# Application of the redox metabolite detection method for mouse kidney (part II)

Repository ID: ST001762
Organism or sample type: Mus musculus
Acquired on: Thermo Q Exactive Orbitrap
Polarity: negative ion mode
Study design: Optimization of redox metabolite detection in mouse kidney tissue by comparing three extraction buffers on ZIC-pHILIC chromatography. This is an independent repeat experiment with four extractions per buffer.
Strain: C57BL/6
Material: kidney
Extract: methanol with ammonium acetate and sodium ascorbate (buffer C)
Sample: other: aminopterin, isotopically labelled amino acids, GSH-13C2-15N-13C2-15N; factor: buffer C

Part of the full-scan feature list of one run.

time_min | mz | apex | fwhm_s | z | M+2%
9.17 | 251.018 | 1.6e6 | 14 | - | -
9.19 | 124.007 | 2.3e8 | 20 | 1 | 5
9.19 | 358.047 | 2.5e6 | 17 | - | -
9.19 | 499.052 | 2.1e6 | 9 | - | -
9.19 | 175.037 | 1.8e6 | 13 | - | -
9.19 | 99.009 | 9.3e5 | 36 | - | -
9.19 | 112.988 | 8.1e5 | 9 | - | -
9.22 | 249.022 | 1.6e7 | 12 | 1 | -
9.22 | 359.043 | 1.0e7 | 17 | 1 | -
9.22 | 94.981 | 7.0e6 | 19 | - | -
9.22 | 322.022 | 1.8e6 | 14 | 1 | -
9.24 | 125.007 | 1.9e6 | 16 | - | -
9.24 | 79.957 | 1.5e6 | 9 | - | -
9.24 | 124.003 | 1.3e6 | 7 | - | -
9.24 | 108.012 | 1.1e6 | 13 | - | -
9.24 | 125.004 | 9.8e5 | 14 | - | -
9.27 | 787.122 | 4.1e6 | 13 | 1 | 10
9.27 | 838.140 | 3.8e6 | 12 | 1 | -
9.27 | 271.004 | 1.7e6 | 16 | - | -
9.27 | 146.065 | 1.3e6 | 15 | - | -
9.29 | 375.038 | 9.3e5 | 35 | - | -
9.31 | 145.062 | 2.4e7 | 15 | - | -
9.31 | 127.051 | 1.1e6 | 15 | - | -
9.34 | 662.104 | 2.1e7 | 13 | 1 | 6
9.34 | 540.054 | 9.3e6 | 13 | 1 | 5
9.36 | 249.055 | 2.8e6 | 13 | 1 | -
9.36 | 335.065 | 1.6e6 | 12 | - | -
9.36 | 131.046 | 1.3e6 | 10 | - | -
9.36 | 188.057 | 1.2e6 | 15 | - | -
9.41 | 385.063 | 2.2e6 | 48 | - | -
9.41 | 379.069 | 8.5e5 | 15 | 1 | -
9.41 | 195.051 | 9.5e6 | 16 | 1 | -
9.41 | 94.981 | 6.9e6 | 32 | - | -
9.41 | 371.084 | 1.7e6 | 13 | 1 | 5
9.46 | 431.092 | 2.1e6 | 14 | - | -
9.53 | 324.094 | 1.7e6 | 15 | 1 | -
9.53 | 152.535 | 3.0e6 | 15 | - | -
9.53 | 328.059 | 1.4e6 | 12 | - | -
9.58 | 306.077 | 6.7e7 | 13 | 1 | 4
9.58 | 351.050 | 2.9e6 | 15 | - | -
9.58 | 321.131 | 1.2e6 | 15 | - | -
9.58 | 261.109 | 8.1e5 | 15 | 1 | -
9.61 | 74.025 | 3.3e6 | 7 | - | -
9.61 | 78.959 | 1.3e6 | 9 | - | -
9.63 | 426.065 | 3.8e6 | 16 | 1 | -
9.63 | 145.014 | 3.0e6 | 7 | - | -
9.65 | 225.099 | 1.5e6 | 13 | - | -
9.66 | 110.985 | 4.8e6 | 15 | - | -
9.66 | 521.133 | 9.8e5 | 9 | 1 | 2
9.66 | 146.051 | 9.1e5 | 16 | - | -
9.68 | 102.056 | 7.1e6 | 10 | 1 | -
9.68 | 174.041 | 6.7e6 | 13 | 1 | -
9.68 | 315.081 | 1.6e6 | 12 | 1 | -
9.68 | 104.035 | 9.4e5 | 18 | - | -
9.70 | 383.084 | 8.3e5 | 10 | 1 | -
9.70 | 146.046 | 2.2e8 | 13 | 1 | 1
9.70 | 128.035 | 1.5e7 | 13 | 1 | -
9.70 | 369.044 | 1.0e7 | 11 | 1 | 10
9.70 | 168.028 | 2.5e6 | 18 | - | -
9.70 | 423.030 | 9.8e5 | 13 | - | -
9.70 | 147.043 | 9.0e5 | 15 | - | -
9.73 | 75.009 | 1.2e6 | 13 | - | -
9.75 | 74.025 | 5.0e6 | 12 | 1 | -
9.75 | 307.115 | 2.2e6 | 13 | 1 | -
9.75 | 87.009 | 2.1e6 | 12 | - | -
9.75 | 135.030 | 1.7e6 | 63 | - | -
9.75 | 429.105 | 1.6e6 | 11 | 1 | 1
9.78 | 214.049 | 7.2e7 | 15 | 1 | 1
9.78 | 101.024 | 2.2e6 | 16 | - | -
9.78 | 329.112 | 1.3e6 | 9 | 1 | -
9.80 | 278.529 | 1.1e6 | 11 | - | -
9.80 | 116.047 | 9.7e5 | 16 | - | -
9.80 | 218.031 | 8.9e5 | 53 | - | -
9.83 | 397.115 | 1.7e6 | 9 | 1 | 3
9.83 | 115.004 | 1.4e6 | 13 | - | -
9.83 | 88.040 | 1.3e6 | 16 | - | -
9.83 | 245.062 | 1.0e6 | 11 | 1 | -
9.85 | 558.066 | 1.0e7 | 13 | 1 | 4
9.85 | 132.030 | 8.4e7 | 15 | 1 | 1
9.85 | 96.970 | 9.0e6 | 9 | - | -
9.85 | 182.059 | 8.8e6 | 13 | 1 | -
9.85 | 122.985 | 1.1e6 | 13 | - | -
9.87 | 244.059 | 1.4e7 | 12 | - | -
9.87 | 386.063 | 1.3e6 | 10 | 1 | -
9.88 | 315.096 | 1.4e6 | 9 | 1 | 4
9.88 | 134.047 | 1.4e6 | 23 | 1 | -
9.90 | 304.044 | 2.0e6 | 10 | - | -
9.90 | 154.012 | 1.2e6 | 15 | - | -
9.90 | 160.062 | 9.4e5 | 13 | - | -
9.92 | 354.073 | 1.1e6 | 10 | 1 | -
9.92 | 290.099 | 9.9e5 | 14 | 1 | -
9.95 | 171.006 | 5.4e7 | 15 | 1 | -
9.97 | 363.034 | 1.2e7 | 12 | 1 | -
9.97 | 343.020 | 3.5e6 | 8 | 1 | 4
9.97 | 300.049 | 9.0e5 | 21 | - | -
9.99 | 381.045 | 4.4e6 | 11 | 1 | -
10.00 | 426.023 | 1.8e7 | 13 | 1 | -
10.00 | 229.012 | 5.6e6 | 12 | 1 | 2
10.00 | 85.030 | 1.7e6 | 15 | - | -
10.03 | 391.033 | 4.5e6 | 27 | 1 | 4
10.03 | 273.038 | 1.5e6 | 15 | 1 | 7
10.03 | 390.037 | 1.2e6 | 26 | - | -
10.07 | 117.019 | 2.8e7 | 16 | 1 | 1
10.07 | 410.047 | 1.1e6 | 23 | 1 | -
10.11 | 94.981 | 6.8e6 | 30 | - | -
10.11 | 73.030 | 1.4e6 | 19 | - | -
10.12 | 323.029 | 1.2e7 | 14 | 1 | 2
10.14 | 606.075 | 1.2e7 | 13 | 1 | 5
10.14 | 409.044 | 8.1e6 | 22 | - | -
10.14 | 111.009 | 5.2e6 | 16 | 1 | -
10.14 | 274.105 | 5.1e6 | 12 | 1 | -
10.14 | 427.054 | 4.2e6 | 20 | 1 | 5
10.14 | 99.009 | 4.0e6 | 16 | 1 | -
10.14 | 298.070 | 3.6e6 | 12 | 1 | 2
10.14 | 302.534 | 3.3e6 | 14 | 2 | -
10.14 | 101.024 | 3.3e6 | 17 | - | -
10.14 | 408.047 | 2.0e6 | 22 | - | -
10.14 | 515.056 | 1.6e6 | 12 | 1 | 8
10.14 | 313.044 | 1.5e6 | 13 | 1 | 3
10.14 | 426.057 | 1.1e6 | 19 | - | -
10.14 | 185.057 | 8.3e5 | 15 | - | -
10.16 | 428.027 | 1.1e6 | 17 | 1 | 2
10.18 | 191.020 | 7.1e7 | 30 | 1 | 1
10.18 | 147.030 | 5.8e7 | 28 | 1 | 1
10.18 | 129.019 | 3.9e7 | 27 | 1 | 1
10.18 | 209.030 | 1.5e7 | 27 | 1 | -
10.18 | 87.009 | 1.1e7 | 24 | 1 | -
10.18 | 487.100 | 4.2e6 | 12 | 1 | 4
10.18 | 165.041 | 3.7e6 | 31 | 1 | -
10.18 | 203.067 | 2.9e6 | 15 | 1 | -
10.18 | 85.030 | 2.6e6 | 19 | - | -
10.18 | 152.981 | 1.0e6 | 26 | - | -
10.18 | 83.014 | 8.4e5 | 29 | - | -
10.20 | 383.047 | 1.1e7 | 26 | 1 | 3
10.20 | 419.068 | 5.0e6 | 21 | 1 | 4
10.20 | 296.038 | 4.4e6 | 18 | 1 | 10
10.21 | 401.058 | 1.2e7 | 23 | 1 | -
10.21 | 361.018 | 4.7e6 | 12 | 1 | 4
10.21 | 379.029 | 1.7e6 | 12 | 1 | -
10.21 | 168.991 | 1.6e6 | 13 | - | -
10.25 | 75.009 | 2.1e6 | 13 | - | -
10.25 | 105.019 | 9.5e5 | 11 | - | -
10.28 | 163.025 | 4.0e6 | 19 | 1 | -
10.28 | 253.050 | 2.7e6 | 14 | 1 | 5
10.28 | 317.111 | 1.6e6 | 13 | 1 | -
10.32 | 99.009 | 3.5e6 | 15 | - | -
10.39 | 347.040 | 1.5e7 | 12 | 1 | 2
10.39 | 239.017 | 7.4e6 | 13 | 1 | 9
10.39 | 117.019 | 1.3e6 | 9 | - | -
10.39 | 266.088 | 1.1e6 | 12 | 1 | 3
10.39 | 173.016 | 1.1e6 | 15 | 2 | -
10.43 | 105.019 | 3.4e6 | 26 | - | -
10.43 | 268.050 | 9.2e5 | 18 | 1 | 5
10.48 | 445.017 | 1.2e6 | 10 | 1 | -
10.50 | 96.970 | 2.9e7 | 6 | - | -
10.50 | 78.959 | 4.7e6 | 6 | - | -
10.50 | 115.004 | 2.3e6 | 9 | - | -
10.50 | 288.997 | 1.5e6 | 12 | 1 | -
10.50 | 177.004 | 9.3e5 | 15 | - | -
10.54 | 229.012 | 2.6e6 | 18 | - | -
10.54 | 193.035 | 2.6e6 | 22 | 1 | -
10.54 | 281.031 | 1.5e6 | 11 | 1 | -
10.57 | 140.012 | 4.0e7 | 15 | 1 | 1
10.57 | 237.989 | 1.0e7 | 11 | 1 | 2
10.57 | 260.125 | 3.7e6 | 13 | 1 | -
10.57 | 326.989 | 9.4e5 | 11 | 1 | -
10.57 | 314.906 | 8.7e5 | 15 | - | -
10.57 | 358.103 | 8.3e5 | 12 | 1 | -
10.61 | 96.970 | 5.7e7 | 15 | 1 | 1
10.61 | 133.014 | 3.8e7 | 15 | 1 | 1
10.61 | 194.947 | 2.4e7 | 13 | - | -
10.61 | 176.936 | 1.3e7 | 13 | - | -
10.61 | 292.924 | 4.2e6 | 11 | - | -
10.61 | 115.004 | 3.5e6 | 11 | 1 | -
10.61 | 322.045 | 1.4e6 | 13 | 1 | -
10.61 | 216.929 | 8.7e5 | 19 | - | -
10.64 | 357.000 | 2.1e6 | 11 | 1 | 3
10.66 | 259.022 | 5.9e6 | 14 | 1 | -
10.68 | 407.028 | 1.6e6 | 10 | 1 | -
10.68 | 425.039 | 1.3e6 | 9 | 1 | 5
10.70 | 349.022 | 1.9e6 | 9 | 1 | 2
10.72 | 333.060 | 1.2e6 | 12 | 1 | 5
10.75 | 435.119 | 3.5e6 | 12 | 1 | 4
10.75 | 629.138 | 1.6e6 | 13 | 1 | 4
10.75 | 442.053 | 1.4e6 | 13 | 2 | -
10.79 | 288.120 | 2.6e6 | 13 | 1 | 1
10.79 | 217.056 | 8.9e5 | 15 | - | -
10.82 | 135.035 | 1.2e6 | 19 | - | -
10.82 | 135.025 | 1.2e6 | 11 | - | -
10.82 | 217.119 | 8.3e5 | 15 | - | -
10.84 | 277.033 | 2.0e6 | 19 | - | -
10.86 | 161.046 | 2.7e6 | 13 | - | -
10.86 | 289.033 | 2.6e6 | 13 | 1 | 4
10.86 | 152.986 | 1.7e6 | 19 | - | -
10.86 | 255.075 | 1.4e6 | 14 | - | -
10.86 | 117.019 | 1.1e6 | 32 | - | -
10.88 | 415.037 | 3.7e6 | 19 | 1 | 5
10.90 | 135.030 | 2.0e8 | 24 | 1 | 1
10.90 | 423.023 | 9.5e7 | 17 | 1 | 4
10.90 | 179.056 | 9.1e7 | 19 | 1 | 1
10.90 | 207.015 | 6.5e7 | 21 | 1 | 2
10.90 | 422.027 | 2.3e7 | 18 | - | -
10.90 | 445.053 | 5.4e6 | 12 | 1 | 3
10.90 | 555.109 | 1.3e6 | 14 | 1 | 7
10.90 | 228.997 | 1.2e6 | 21 | - | -
10.90 | 75.009 | 1.2e6 | 28 | - | -
10.91 | 387.118 | 4.8e6 | 13 | 1 | -
10.91 | 395.064 | 1.7e6 | 19 | 1 | -
10.93 | 135.036 | 1.3e6 | 17 | - | -
10.93 | 505.989 | 8.7e5 | 15 | - | -
10.97 | 282.020 | 1.4e6 | 13 | - | -
11.00 | 565.049 | 6.8e6 | 14 | 1 | 4
11.07 | 482.102 | 3.9e6 | 16 | 1 | 8
11.07 | 240.547 | 1.2e6 | 16 | 2 | -
11.07 | 84.009 | 8.4e5 | 67 | - | -
11.13 | 357.103 | 1.6e6 | 14 | 1 | -
11.17 | 362.051 | 1.9e7 | 14 | 1 | 2
11.18 | 356.099 | 1.0e7 | 14 | - | -
11.18 | 180.522 | 1.8e6 | 15 | - | -
11.20 | 393.009 | 1.3e6 | 18 | 1 | 4
11.22 | 742.072 | 2.6e6 | 15 | 1 | 5
11.22 | 309.507 | 1.8e6 | 13 | 2 | -
11.29 | 184.986 | 3.6e6 | 19 | 1 | 2
11.31 | 259.022 | 2.1e6 | 15 | 1 | 3
11.33 | 425.081 | 2.4e7 | 12 | 1 | 8
11.33 | 118.999 | 1.1e6 | 17 | - | -
11.35 | 275.089 | 1.1e7 | 13 | 1 | 1
11.40 | 241.060 | 2.4e7 | 16 | 1 | 1
11.40 | 129.019 | 1.1e6 | 19 | - | -
11.42 | 368.060 | 1.1e6 | 13 | 1 | 8
11.43 | 168.981 | 2.2e6 | 17 | 1 | 5
11.43 | 263.041 | 8.3e5 | 18 | 1 | -
11.47 | 535.084 | 9.3e5 | 13 | - | -
11.51 | 146.046 | 3.5e6 | 13 | 1 | -
11.51 | 88.988 | 1.9e6 | 6 | - | -
11.51 | 190.036 | 1.2e6 | 13 | 1 | -
11.51 | 129.019 | 1.2e6 | 11 | - | -
11.54 | 309.088 | 3.7e6 | 11 | 1 | 4
11.54 | 205.035 | 1.5e6 | 24 | 1 | -
11.58 | 209.030 | 3.2e6 | 33 | 1 | -
11.58 | 165.041 | 3.1e6 | 28 | 1 | -
11.58 | 313.004 | 1.4e6 | 28 | - | -
11.65 | 88.988 | 7.5e6 | 11 | - | -
11.65 | 94.981 | 5.1e6 | 48 | - | -
11.65 | 254.982 | 3.1e6 | 22 | 1 | 4
11.65 | 166.975 | 1.4e6 | 15 | 1 | -
11.72 | 265.020 | 1.0e6 | 4 | 1 | -
11.76 | 204.999 | 1.1e6 | 22 | 1 | -
11.80 | 96.960 | 5.8e6 | 9 | - | -
11.83 | 611.148 | 6.3e6 | 12 | 1 | 10
11.83 | 305.069 | 2.9e6 | 12 | 2 | -
11.83 | 207.015 | 2.3e6 | 9 | - | -
11.83 | 133.014 | 1.2e6 | 26 | 1 | -
11.83 | 272.992 | 1.1e6 | 6 | 1 | 5
11.83 | 273.002 | 1.0e6 | 12 | 1 | 4
11.83 | 304.982 | 8.6e5 | 8 | 1 | 5
11.83 | 176.028 | 8.4e5 | 17 | 1 | -
11.87 | 129.019 | 1.1e6 | 13 | - | -
11.91 | 194.928 | 2.4e6 | 9 | - | -
11.91 | 216.910 | 9.8e5 | 13 | - | -
12.01 | 191.020 | 2.4e7 | 17 | 1 | 1
12.03 | 554.125 | 1.9e6 | 14 | 1 | 9
12.05 | 111.009 | 1.0e6 | 20 | 1 | -
12.09 | 175.025 | 1.7e7 | 15 | 1 | 1
12.09 | 205.035 | 3.9e6 | 15 | 1 | 2
12.09 | 157.014 | 2.2e6 | 13 | 1 | -
12.09 | 96.970 | 1.7e6 | 9 | - | -
12.34 | 173.009 | 3.3e6 | 17 | 1 | -
12.34 | 129.019 | 2.8e6 | 15 | - | -
12.38 | 135.030 | 1.1e6 | 13 | - | -
12.49 | 94.981 | 4.7e6 | 22 | - | -
12.56 | 172.958 | 1.1e6 | 35 | - | -
12.71 | 129.019 | 3.4e6 | 26 | 1 | 1
12.74 | 116.983 | 1.5e6 | 20 | 1 | -
12.78 | 601.010 | 1.1e6 | 14 | 1 | 4
12.80 | 579.028 | 9.8e6 | 13 | 1 | 5
12.96 | 189.004 | 1.2e6 | 20 | 1 | -
13.32 | 94.981 | 5.0e6 | 44 | - | -
13.51 | 116.929 | 1.2e6 | 15 | - | -
13.65 | 116.929 | 1.2e6 | 11 | - | -
13.76 | 172.958 | 2.1e6 | 83 | - | -
13.80 | 94.981 | 4.9e6 | 64 | - | -
14.09 | 145.098 | 1.5e6 | 20 | 1 | -
14.19 | 100.986 | 8.2e5 | 52 | - | -
14.21 | 117.929 | 8.7e5 | 4 | - | -
14.34 | 117.929 | 1.0e6 | 6 | - | -
14.41 | 194.906 | 8.1e6 | 228 | - | -
14.41 | 117.929 | 1.1e6 | 4 | 1 | -
14.44 | 116.929 | 1.0e7 | 214 | - | -
14.59 | 117.929 | 1.2e6 | 10 | - | -
14.71 | 195.906 | 1.2e6 | 228 | 1 | -
14.71 | 272.883 | 1.2e6 | 192 | - | -
14.74 | 173.104 | 3.6e6 | 24 | 1 | -
14.76 | 94.981 | 4.4e6 | 15 | - | -
14.91 | 117.929 | 1.1e6 | 9 | - | -
15.04 | 94.981 | 4.2e6 | 46 | - | -
15.51 | 117.929 | 1.0e6 | 9 | - | -
15.76 | 117.929 | 9.4e5 | 7 | - | -
15.81 | 94.981 | 4.1e6 | 24 | - | -
15.98 | 117.929 | 9.1e5 | 4 | - | -
16.18 | 117.929 | 9.1e5 | 6 | - | -
16.31 | 117.929 | 8.7e5 | 12 | - | -
16.31 | 100.986 | 8.1e5 | 52 | - | -
16.48 | 94.981 | 4.0e6 | 54 | - | -
16.76 | 84.009 | 8.2e5 | 21 | - | -
17.13 | 94.981 | 3.8e6 | 6 | - | -
17.13 | 84.009 | 8.8e5 | 22 | - | -
17.13 | 117.929 | 8.2e5 | 4 | - | -
17.23 | 94.981 | 3.7e6 | 6 | - | -
17.36 | 94.981 | 3.6e6 | 12 | - | -
17.61 | 84.009 | 8.3e5 | 19 | - | -
18.56 | 100.986 | 8.9e5 | 34 | - | -
18.61 | 94.993 | 8.7e5 | 6 | - | -
18.78 | 94.993 | 8.3e5 | 5 | - | -
18.93 | 100.986 | 1.1e6 | 18 | - | -
18.98 | 94.993 | 9.0e5 | 4 | - | -
19.03 | 100.986 | 1.4e6 | 6 | - | -
19.06 | 94.993 | 8.3e5 | 6 | - | -
19.46 | 100.986 | 1.9e7 | 13 | - | -
19.58 | 347.886 | 2.0e6 | 42 | 1 | -
19.58 | 824.729 | 1.4e6 | 39 | - | -
19.58 | 718.764 | 8.8e5 | 39 | 1 | -
19.63 | 162.960 | 4.4e6 | 33 | - | -
19.65 | 100.986 | 2.2e7 | 13 | - | -
19.65 | 400.868 | 5.5e6 | 40 | 1 | -
19.65 | 440.861 | 2.0e6 | 40 | - | -
19.65 | 312.914 | 1.5e6 | 31 | - | -
19.65 | 506.832 | 1.2e6 | 43 | 1 | -
19.67 | 334.896 | 4.8e6 | 36 | 1 | 2
19.67 | 268.924 | 1.7e6 | 31 | - | -
19.68 | 188.939 | 1.7e7 | 34 | 1 | -
19.68 | 140.978 | 9.8e6 | 34 | - | -
19.68 | 206.950 | 6.7e6 | 31 | - | -
19.68 | 144.975 | 3.8e6 | 43 | - | -
19.70 | 612.799 | 1.8e6 | 39 | 1 | 4
19.73 | 930.693 | 1.0e6 | 37 | - | -
19.75 | 228.932 | 1.3e7 | 31 | - | -
19.75 | 122.968 | 2.2e7 | 34 | 1 | -
19.75 | 294.904 | 4.6e6 | 33 | - | -
19.80 | 184.968 | 3.5e6 | 36 | - | -
19.83 | 166.957 | 3.0e6 | 34 | 1 | -
19.83 | 367.882 | 1.9e6 | 40 | - | -
19.93 | 94.981 | 3.4e6 | 30 | - | -
19.93 | 138.942 | 1.2e6 | 7 | - | -
19.95 | 116.928 | 1.5e6 | 7 | - | -
20.00 | 416.842 | 1.1e6 | 9 | 1 | 7
20.03 | 350.870 | 8.9e5 | 10 | 1 | -
20.05 | 310.878 | 1.1e6 | 12 | - | -
20.05 | 204.913 | 3.6e6 | 16 | 1 | 7
20.05 | 244.906 | 1.8e6 | 13 | - | -
20.08 | 182.931 | 9.5e5 | 21 | - | -
20.12 | 260.880 | 1.3e6 | 13 | 1 | 16
20.13 | 138.942 | 3.8e6 | 16 | - | -
20.15 | 156.952 | 9.5e5 | 22 | - | -
20.22 | 220.887 | 3.3e6 | 30 | 1 | 14
20.25 | 84.009 | 9.1e5 | 13 | - | -
20.28 | 72.970 | 5.5e6 | 10 | - | -
20.35 | 72.970 | 6.4e6 | 6 | - | -
20.37 | 118.958 | 1.9e6 | 15 | - | -
20.50 | 72.970 | 7.4e6 | 6 | - | -
20.52 | 116.960 | 2.8e7 | 43 | 1 | 8
20.52 | 160.949 | 1.0e7 | 43 | - | -
20.52 | 198.905 | 4.0e6 | 36 | 1 | -
20.52 | 216.916 | 1.2e6 | 36 | - | -
20.52 | 162.948 | 8.1e5 | 42 | - | -
20.57 | 118.958 | 2.0e6 | 6 | 1 | -
20.59 | 374.774 | 1.3e6 | 31 | - | -
20.60 | 236.861 | 9.9e6 | 31 | - | -
20.60 | 154.916 | 6.9e6 | 36 | - | -
20.60 | 292.828 | 2.2e6 | 32 | - | -
20.60 | 238.859 | 2.0e6 | 33 | - | -
20.60 | 336.818 | 1.8e6 | 30 | - | -
20.60 | 138.942 | 1.2e6 | 6 | - | -
20.60 | 156.914 | 1.1e6 | 34 | - | -
20.75 | 94.993 | 8.2e5 | 93 | - | -
20.77 | 72.970 | 4.9e6 | 4 | - | -
